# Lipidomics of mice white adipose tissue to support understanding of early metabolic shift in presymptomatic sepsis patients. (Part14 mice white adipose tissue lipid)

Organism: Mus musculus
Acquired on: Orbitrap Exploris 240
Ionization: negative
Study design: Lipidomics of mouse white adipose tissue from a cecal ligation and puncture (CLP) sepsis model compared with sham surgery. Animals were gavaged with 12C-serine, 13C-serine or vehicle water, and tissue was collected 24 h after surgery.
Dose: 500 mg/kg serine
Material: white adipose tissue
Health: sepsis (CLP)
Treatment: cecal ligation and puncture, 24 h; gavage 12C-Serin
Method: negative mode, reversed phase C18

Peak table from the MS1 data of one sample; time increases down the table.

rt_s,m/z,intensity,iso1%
191,353.214,1.7e5,-
191,457.277,1.6e5,-
191,232.932,1.5e5,-
191,859.569,1.4e5,-
191,469.284,1.4e5,-
191,852.453,1.3e5,-
191,295.137,1.3e5,-
191,795.261,1.2e5,-
191,258.916,1.2e5,-
191,470.181,1.1e5,-
191,356.923,1.1e5,-
191,294.954,1.1e5,-
191,801.252,1.0e5,-
191,539.019,9.7e4,-
192,663.425,5.2e5,30
192,767.437,4.9e5,31
192,609.151,4.5e5,-
192,677.138,4.2e5,36
192,679.473,4.0e5,46
192,486.228,4.0e5,-
192,343.994,3.9e5,-
192,378.918,3.9e5,-
192,248.900,3.7e5,-
192,765.436,3.5e5,71
192,500.228,2.5e5,-
192,415.228,2.4e5,-
192,396.278,2.1e5,-
192,913.388,2.1e5,-
192,638.198,2.0e5,-
192,625.124,1.9e5,-
192,799.256,1.9e5,-
192,299.919,1.9e5,-
192,557.136,1.8e5,-
192,323.168,1.7e5,-
192,310.870,1.6e5,-
192,797.258,1.6e5,-
192,236.096,1.5e5,-
192,424.911,1.4e5,-
192,367.231,1.4e5,-
192,440.223,1.4e5,-
192,529.184,1.2e5,-
192,662.422,6.1e5,-
192,708.427,4.6e5,58
192,646.426,4.6e5,43
192,522.136,4.3e5,28
192,541.165,3.6e5,-
192,440.095,2.9e5,-
192,608.151,2.9e5,-
192,845.403,1.9e5,-
192,945.770,1.5e5,-
192,371.901,1.4e5,-
192,524.849,1.2e5,-
192,459.128,1.2e5,-
192,729.178,1.1e5,-
192,597.080,1.0e5,-
192,560.181,9.8e4,-
193,808.572,7.5e5,-
193,494.190,5.1e5,-
193,462.147,4.9e5,22
193,486.159,4.7e5,-
193,455.318,2.6e5,-
193,602.134,2.0e5,-
193,728.444,1.9e5,-
193,223.886,1.9e5,-
193,857.461,1.7e5,-
193,738.387,1.6e5,-
193,490.199,1.4e5,-
193,838.384,1.1e5,-
194,466.171,5.0e5,23
194,502.101,4.5e5,28
194,400.147,4.0e5,23
194,480.170,2.8e5,-
194,688.369,2.4e5,57
194,476.199,2.1e5,-
194,698.397,2.1e5,48
194,299.026,1.4e5,-
194,740.386,1.4e5,-
194,407.121,1.4e5,-
194,505.172,1.2e5,-
194,450.123,1.0e5,-
195,410.176,3.4e5,23
195,545.272,1.2e5,-
196,567.088,5.6e5,50
196,463.095,4.9e5,30
196,593.122,3.2e5,57
196,507.121,1.2e5,-
196,710.050,5.1e5,65
196,674.128,4.3e5,57
196,700.020,3.2e5,61
196,491.090,2.8e5,31
196,461.116,1.9e5,-
196,681.095,1.8e5,-
196,294.885,1.4e5,-
197,659.999,6.6e5,58
197,649.130,6.2e5,55
197,598.130,4.9e5,55
197,607.137,4.4e5,54
197,575.107,4.4e5,-
197,916.307,3.9e5,48
197,906.277,3.1e5,72
